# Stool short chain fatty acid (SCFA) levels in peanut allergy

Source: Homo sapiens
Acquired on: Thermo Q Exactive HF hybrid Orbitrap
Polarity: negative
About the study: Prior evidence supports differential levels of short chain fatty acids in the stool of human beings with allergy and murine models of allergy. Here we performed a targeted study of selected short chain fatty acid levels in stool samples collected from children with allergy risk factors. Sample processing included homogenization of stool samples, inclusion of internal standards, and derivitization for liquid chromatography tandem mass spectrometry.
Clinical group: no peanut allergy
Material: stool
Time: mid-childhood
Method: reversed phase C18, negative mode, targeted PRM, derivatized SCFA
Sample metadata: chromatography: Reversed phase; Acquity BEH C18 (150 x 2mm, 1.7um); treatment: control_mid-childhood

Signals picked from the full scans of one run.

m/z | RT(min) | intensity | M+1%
183.913 | 4.70 | 8.2e3 | -
150.885 | 4.70 | 7.6e3 | -
254.097 | 4.70 | 2.2e4 | -
266.994 | 4.70 | 9.6e3 | -
189.076 | 4.70 | 9.3e3 | -
202.960 | 4.70 | 9.3e3 | -
237.897 | 4.70 | 9.2e3 | -
215.067 | 4.70 | 7.6e3 | -
181.153 | 4.71 | 1.3e4 | -
282.953 | 4.71 | 9.8e3 | -
463.895 | 4.71 | 9.8e3 | -
258.892 | 4.71 | 8.7e3 | -
191.931 | 4.71 | 8.2e3 | -
387.875 | 4.71 | 8.0e3 | -
199.002 | 4.71 | 7.3e3 | -
324.942 | 4.71 | 7.3e3 | -
166.960 | 4.71 | 7.2e3 | -
187.060 | 4.72 | 9.6e3 | -
168.948 | 4.72 | 8.1e3 | -
231.087 | 4.72 | 6.8e3 | -
198.922 | 4.72 | 6.1e3 | -
180.929 | 4.72 | 1.3e4 | -
251.078 | 4.72 | 1.3e4 | -
321.942 | 4.72 | 1.1e4 | -
317.921 | 4.72 | 9.8e3 | -
423.842 | 4.72 | 9.6e3 | -
240.886 | 4.72 | 8.3e3 | -
178.878 | 4.72 | 8.1e3 | -
332.916 | 4.72 | 7.4e3 | -
278.937 | 4.72 | 6.2e3 | -
220.870 | 4.72 | 6.2e3 | -
165.929 | 4.73 | 8.2e3 | -
278.039 | 4.73 | 8.2e3 | -
161.893 | 4.73 | 7.1e3 | -
427.146 | 4.73 | 2.3e4 | -
273.047 | 4.73 | 9.8e3 | -
226.900 | 4.74 | 8.5e3 | -
173.044 | 4.74 | 7.4e3 | -
456.878 | 4.74 | 6.7e3 | -
289.890 | 4.75 | 7.5e3 | -
174.914 | 4.76 | 1.8e4 | -
284.906 | 4.76 | 8.5e3 | -
152.882 | 4.76 | 7.5e3 | -
235.861 | 4.76 | 1.3e4 | -
213.037 | 4.76 | 9.6e3 | -
384.874 | 4.76 | 9.4e3 | -
282.879 | 4.76 | 9.2e3 | -
420.859 | 4.76 | 8.0e3 | -
206.839 | 4.76 | 6.9e3 | -
290.903 | 4.77 | 2.2e4 | -
344.099 | 4.77 | 1.0e4 | -
237.897 | 4.77 | 9.1e3 | -
391.896 | 4.77 | 8.4e3 | -
355.893 | 4.77 | 8.2e3 | -
242.874 | 4.77 | 7.6e3 | -
198.885 | 4.77 | 1.2e4 | -
226.900 | 4.77 | 8.8e3 | -
312.875 | 4.77 | 8.6e3 | -
417.925 | 4.78 | 9.9e3 | -
246.923 | 4.78 | 8.7e3 | -
243.917 | 4.78 | 7.2e3 | -
220.870 | 4.78 | 6.8e3 | -
229.108 | 4.78 | 7.6e3 | -
495.846 | 4.78 | 6.9e3 | -
200.997 | 4.78 | 6.8e3 | -
257.103 | 4.78 | 6.5e3 | -
333.877 | 4.79 | 9.7e3 | -
392.846 | 4.79 | 8.2e3 | -
306.858 | 4.79 | 1.0e4 | -
199.002 | 4.79 | 8.3e3 | -
317.922 | 4.79 | 7.0e3 | -
154.945 | 4.80 | 1.5e4 | -
168.946 | 4.80 | 9.1e3 | -
195.906 | 4.80 | 7.2e3 | -
221.842 | 4.80 | 7.0e3 | -
204.966 | 4.80 | 8.9e3 | -
159.859 | 4.80 | 8.3e3 | -
312.935 | 4.80 | 7.9e3 | -
308.911 | 4.80 | 7.0e3 | -
299.841 | 4.81 | 9.1e3 | -
350.923 | 4.81 | 8.7e3 | -
213.037 | 4.81 | 7.6e3 | -
166.960 | 4.81 | 6.7e3 | -
237.897 | 4.81 | 1.1e4 | -
237.955 | 4.81 | 8.4e3 | -
355.893 | 4.82 | 8.7e3 | -
258.892 | 4.82 | 8.2e3 | -
271.907 | 4.82 | 7.9e3 | -
301.934 | 4.82 | 7.6e3 | -
207.984 | 4.82 | 6.8e3 | -
196.946 | 4.82 | 1.6e4 | -
172.829 | 4.82 | 7.8e3 | -
174.933 | 4.82 | 7.7e3 | -
171.019 | 4.82 | 7.6e3 | -
184.889 | 4.82 | 1.1e4 | -
216.888 | 4.82 | 1.1e4 | -
405.876 | 4.82 | 8.9e3 | -
198.894 | 4.82 | 7.8e3 | -
168.947 | 4.83 | 7.2e3 | -
377.843 | 4.83 | 6.1e3 | -
340.877 | 4.83 | 7.8e3 | -
464.868 | 4.84 | 8.8e3 | -
390.891 | 4.84 | 8.3e3 | -
257.048 | 4.84 | 8.7e3 | -
164.894 | 4.84 | 7.1e3 | -
210.983 | 4.85 | 9.1e3 | -
319.889 | 4.85 | 8.9e3 | -
180.930 | 4.85 | 1.2e4 | -
259.909 | 4.85 | 1.1e4 | -
284.916 | 4.85 | 9.4e3 | -
175.060 | 4.85 | 8.6e3 | -
320.871 | 4.85 | 8.4e3 | -
366.874 | 4.85 | 6.9e3 | -
462.878 | 4.85 | 8.7e3 | -
257.103 | 4.85 | 7.8e3 | -
333.897 | 4.85 | 7.2e3 | -
251.901 | 4.85 | 7.1e3 | -
282.880 | 4.85 | 7.1e3 | -
199.002 | 4.86 | 6.9e3 | -
452.871 | 4.86 | 7.4e3 | -
243.917 | 4.86 | 6.5e3 | -
464.878 | 4.87 | 6.1e3 | -
187.910 | 4.87 | 9.2e3 | -
213.037 | 4.87 | 8.0e3 | -
183.913 | 4.87 | 7.0e3 | -
240.886 | 4.87 | 6.6e3 | -
186.938 | 4.88 | 1.7e4 | -
243.087 | 4.88 | 8.7e3 | -
158.892 | 4.88 | 8.6e3 | -
161.893 | 4.88 | 8.6e3 | -
152.882 | 4.88 | 6.7e3 | -
298.901 | 4.88 | 6.3e3 | -
207.878 | 4.88 | 6.3e3 | -
174.914 | 4.88 | 1.8e4 | -
235.861 | 4.88 | 1.2e4 | -
161.044 | 4.88 | 7.3e3 | -
200.997 | 4.88 | 7.1e3 | -
166.960 | 4.88 | 6.3e3 | -
168.835 | 4.89 | 9.6e3 | -
226.900 | 4.89 | 9.0e3 | -
266.994 | 4.89 | 8.0e3 | -
162.907 | 4.89 | 7.1e3 | -
217.107 | 4.89 | 8.6e3 | -
215.067 | 4.89 | 8.2e3 | -
203.092 | 4.89 | 6.6e3 | -
191.931 | 4.89 | 6.6e3 | -
159.981 | 4.90 | 8.5e3 | -
174.997 | 4.90 | 1.6e4 | -
165.893 | 4.90 | 8.8e3 | -
470.885 | 4.90 | 8.2e3 | -
246.923 | 4.91 | 8.0e3 | -
287.916 | 4.91 | 6.4e3 | -
281.854 | 4.91 | 6.4e3 | -
207.984 | 4.91 | 6.3e3 | -
213.022 | 4.91 | 2.3e4 | -
211.830 | 4.91 | 7.8e3 | -
259.909 | 4.91 | 7.7e3 | -
314.873 | 4.91 | 6.6e3 | -
233.918 | 4.91 | 6.5e3 | -
267.927 | 4.91 | 6.2e3 | -
198.885 | 4.92 | 8.3e3 | -
308.911 | 4.92 | 7.0e3 | -
433.836 | 4.92 | 8.9e3 | -
159.859 | 4.92 | 7.9e3 | -
168.948 | 4.92 | 7.8e3 | -
231.087 | 4.92 | 7.4e3 | -
250.915 | 4.93 | 1.0e4 | -
314.924 | 4.93 | 8.6e3 | -
301.934 | 4.93 | 7.3e3 | -
254.905 | 4.94 | 9.2e3 | -
224.902 | 4.94 | 7.2e3 | -
362.873 | 4.95 | 1.3e4 | -
342.947 | 4.95 | 1.0e4 | -
388.873 | 4.95 | 9.4e3 | -
159.101 | 4.95 | 9.4e3 | -
158.892 | 4.95 | 8.5e3 | -
213.076 | 4.95 | 6.9e3 | -
236.912 | 4.95 | 6.3e3 | -
226.899 | 4.95 | 6.1e3 | -
419.888 | 4.96 | 6.1e3 | -
424.911 | 4.96 | 6.1e3 | -
299.841 | 4.96 | 7.2e3 | -
320.871 | 4.96 | 6.4e3 | -
198.894 | 4.96 | 6.2e3 | -
355.855 | 4.96 | 8.8e3 | -
269.906 | 4.96 | 8.3e3 | -
452.871 | 4.96 | 7.6e3 | -
168.947 | 4.96 | 7.2e3 | -
203.055 | 4.96 | 7.0e3 | -
274.960 | 4.96 | 6.4e3 | -
180.929 | 4.97 | 1.2e4 | -
284.906 | 4.97 | 9.5e3 | -
495.845 | 4.97 | 7.2e3 | -
420.859 | 4.97 | 6.9e3 | -
320.890 | 4.97 | 6.7e3 | -
269.049 | 4.97 | 1.2e4 | -
247.890 | 4.97 | 8.1e3 | -
365.849 | 4.98 | 7.0e3 | -
271.907 | 4.98 | 6.9e3 | -
282.880 | 4.98 | 8.5e3 | -
213.037 | 4.98 | 7.4e3 | -
214.883 | 4.98 | 7.3e3 | -
284.916 | 4.99 | 8.9e3 | -
246.923 | 4.99 | 8.1e3 | -
152.924 | 4.99 | 7.8e3 | -
203.092 | 4.99 | 7.6e3 | -
218.873 | 4.99 | 6.2e3 | -
333.915 | 5.00 | 8.3e3 | -
281.854 | 5.00 | 8.2e3 | -
462.878 | 5.00 | 8.1e3 | -
243.087 | 5.00 | 7.1e3 | -
168.946 | 5.01 | 8.6e3 | -
174.933 | 5.01 | 8.3e3 | -
192.970 | 5.01 | 7.5e3 | -
200.997 | 5.01 | 6.8e3 | -
207.877 | 5.01 | 6.7e3 | -
266.994 | 5.01 | 8.7e3 | -
423.842 | 5.01 | 8.5e3 | -
301.934 | 5.01 | 7.9e3 | -
359.852 | 5.01 | 6.9e3 | -
289.890 | 5.02 | 7.3e3 | -
173.044 | 5.02 | 7.3e3 | -
231.087 | 5.02 | 7.2e3 | -
460.856 | 5.02 | 7.2e3 | -
369.861 | 5.02 | 6.9e3 | -
184.895 | 5.02 | 6.6e3 | -
161.893 | 5.02 | 6.5e3 | -
196.894 | 5.02 | 7.6e3 | -
224.902 | 5.02 | 6.8e3 | -
337.115 | 5.03 | 2.3e4 | -
201.076 | 5.03 | 1.2e4 | -
209.012 | 5.03 | 9.9e3 | -
222.919 | 5.03 | 9.5e3 | -
186.911 | 5.03 | 9.5e3 | -
208.916 | 5.03 | 8.3e3 | -
398.886 | 5.03 | 7.3e3 | -
198.922 | 5.03 | 7.2e3 | -
355.893 | 5.03 | 6.7e3 | -
289.094 | 5.03 | 2.6e4 | -
174.914 | 5.03 | 1.9e4 | -
257.048 | 5.03 | 1.0e4 | -
199.002 | 5.03 | 9.6e3 | -
341.905 | 5.03 | 9.2e3 | -
308.911 | 5.03 | 8.0e3 | -
387.876 | 5.03 | 8.0e3 | -
384.862 | 5.03 | 7.3e3 | -
313.880 | 5.03 | 6.6e3 | -
252.883 | 5.03 | 6.3e3 | -
200.997 | 5.04 | 6.3e3 | -
400.909 | 5.04 | 8.7e3 | -
165.893 | 5.04 | 8.4e3 | -
306.877 | 5.04 | 8.3e3 | -
390.891 | 5.04 | 7.9e3 | -
166.960 | 5.04 | 7.3e3 | -
198.885 | 5.04 | 6.5e3 | -
360.105 | 5.04 | 1.0e4 | -
333.877 | 5.04 | 7.6e3 | -
243.087 | 5.04 | 7.3e3 | -
242.875 | 5.04 | 7.2e3 | -
340.877 | 5.05 | 6.8e3 | -
405.876 | 5.05 | 7.6e3 | -
162.907 | 5.06 | 7.7e3 | -
215.067 | 5.06 | 7.3e3 | -
189.029 | 5.06 | 6.9e3 | -
386.862 | 5.06 | 6.9e3 | -
189.907 | 5.06 | 6.2e3 | -
218.873 | 5.07 | 7.0e3 | -
287.916 | 5.07 | 6.8e3 | -
238.880 | 5.07 | 6.6e3 | -
159.859 | 5.07 | 6.2e3 | -
151.039 | 5.08 | 6.2e3 | -
375.843 | 5.09 | 8.1e3 | -
308.911 | 5.09 | 6.4e3 | -
369.860 | 5.09 | 8.9e3 | -
366.874 | 5.09 | 6.7e3 | -
321.942 | 5.10 | 9.2e3 | -
236.936 | 5.10 | 6.7e3 | -
336.908 | 5.10 | 6.3e3 | -
199.097 | 5.10 | 6.3e3 | -
226.899 | 5.10 | 7.8e3 | -
271.907 | 5.10 | 6.7e3 | -
243.956 | 5.11 | 1.2e4 | -
243.087 | 5.11 | 6.6e3 | -
198.884 | 5.11 | 7.8e3 | -
242.887 | 5.11 | 7.4e3 | -
247.890 | 5.11 | 7.0e3 | -
159.084 | 5.11 | 6.8e3 | -
312.875 | 5.12 | 8.4e3 | -
333.915 | 5.12 | 7.4e3 | -
242.874 | 5.12 | 7.3e3 | -
385.938 | 5.12 | 6.6e3 | -
309.856 | 5.12 | 7.7e3 | -
284.906 | 5.12 | 6.5e3 | -
152.882 | 5.13 | 7.3e3 | -
175.116 | 5.14 | 1.7e4 | -
239.934 | 5.14 | 8.1e3 | -
368.919 | 5.14 | 6.7e3 | -
168.947 | 5.14 | 6.7e3 | -
235.990 | 5.14 | 1.1e4 | -
464.869 | 5.14 | 9.2e3 | -
183.913 | 5.14 | 8.6e3 | -
165.929 | 5.14 | 8.2e3 | -
340.877 | 5.14 | 7.6e3 | -
173.044 | 5.15 | 7.2e3 | -
251.901 | 5.15 | 6.4e3 | -
174.914 | 5.15 | 1.3e4 | -
180.930 | 5.15 | 1.1e4 | -
163.940 | 5.15 | 8.4e3 | -
215.067 | 5.15 | 7.6e3 | -
196.894 | 5.16 | 7.9e3 | -
231.087 | 5.16 | 7.7e3 | -
308.911 | 5.16 | 7.0e3 | -
191.930 | 5.16 | 6.8e3 | -
400.056 | 5.16 | 1.1e4 | -
317.922 | 5.16 | 1.0e4 | -
423.842 | 5.16 | 7.9e3 | -
196.884 | 5.16 | 7.1e3 | -
387.943 | 5.17 | 1.5e4 | -
191.930 | 5.17 | 8.0e3 | -
301.075 | 5.17 | 7.8e3 | -
199.097 | 5.17 | 7.1e3 | -
389.024 | 5.17 | 2.4e4 | -
359.969 | 5.17 | 2.3e4 | -
361.046 | 5.17 | 2.3e4 | -
461.024 | 5.17 | 2.1e4 | -
467.040 | 5.17 | 2.0e4 | -
174.996 | 5.17 | 1.9e4 | -
361.967 | 5.17 | 1.2e4 | -
391.021 | 5.17 | 8.0e3 | -
333.877 | 5.17 | 7.9e3 | -
383.028 | 5.17 | 7.8e3 | -
324.942 | 5.17 | 7.2e3 | -
243.917 | 5.17 | 6.5e3 | -
348.056 | 5.17 | 2.1e4 | -
224.912 | 5.17 | 2.0e4 | -
360.977 | 5.17 | 2.0e4 | -
362.975 | 5.17 | 1.6e4 | -
184.889 | 5.17 | 9.4e3 | -
247.890 | 5.17 | 8.4e3 | -
457.012 | 5.17 | 8.3e3 | -
159.981 | 5.17 | 7.7e3 | -
282.880 | 5.17 | 7.0e3 | -
221.842 | 5.17 | 6.8e3 | -
358.819 | 5.17 | 6.2e3 | -
243.010 | 5.17 | 6.1e3 | -
475.988 | 5.18 | 1.5e4 | -
383.037 | 5.18 | 1.4e4 | -
397.972 | 5.18 | 1.3e4 | -
377.071 | 5.18 | 1.1e4 | -
226.900 | 5.18 | 8.9e3 | -
306.877 | 5.18 | 8.4e3 | -
367.042 | 5.18 | 8.3e3 | -
203.092 | 5.18 | 7.8e3 | -
365.849 | 5.18 | 6.7e3 | -
217.958 | 5.18 | 8.1e3 | -
450.995 | 5.18 | 8.0e3 | -
389.940 | 5.18 | 8.0e3 | -
350.923 | 5.18 | 7.3e3 | -
201.905 | 5.19 | 7.2e3 | -
178.814 | 5.20 | 1.5e4 | -
366.874 | 5.20 | 1.1e4 | -
174.933 | 5.20 | 7.6e3 | -
333.915 | 5.20 | 7.3e3 | -
324.858 | 5.20 | 6.6e3 | -
189.076 | 5.20 | 1.2e4 | -
268.920 | 5.20 | 1.2e4 | -
384.874 | 5.20 | 9.3e3 | -
317.922 | 5.20 | 8.5e3 | -
183.913 | 5.20 | 7.8e3 | -
152.882 | 5.20 | 7.7e3 | -
165.893 | 5.20 | 7.1e3 | -
340.877 | 5.20 | 6.8e3 | -
342.947 | 5.21 | 1.0e4 | -
384.862 | 5.21 | 8.8e3 | -
246.923 | 5.21 | 8.6e3 | -
331.081 | 5.21 | 7.5e3 | -
462.878 | 5.21 | 6.6e3 | -
191.930 | 5.21 | 6.6e3 | -
367.906 | 5.21 | 6.3e3 | -
333.018 | 5.21 | 6.3e3 | -
218.895 | 5.21 | 6.2e3 | -
204.966 | 5.21 | 9.6e3 | -
159.084 | 5.21 | 7.8e3 | -
227.092 | 5.22 | 8.4e3 | -
199.002 | 5.22 | 7.8e3 | -
213.076 | 5.22 | 7.4e3 | -
174.914 | 5.22 | 1.9e4 | -
247.890 | 5.22 | 8.1e3 | -
152.924 | 5.22 | 8.0e3 | -
172.829 | 5.22 | 7.1e3 | -
168.947 | 5.22 | 7.0e3 | -
188.887 | 5.23 | 8.7e3 | -
150.885 | 5.23 | 6.5e3 | -
251.078 | 5.23 | 9.6e3 | -
257.048 | 5.23 | 7.1e3 | -
424.818 | 5.24 | 7.2e3 | -
240.886 | 5.24 | 6.9e3 | -
235.861 | 5.24 | 1.0e4 | -
168.835 | 5.24 | 9.2e3 | -
306.858 | 5.24 | 8.6e3 | -
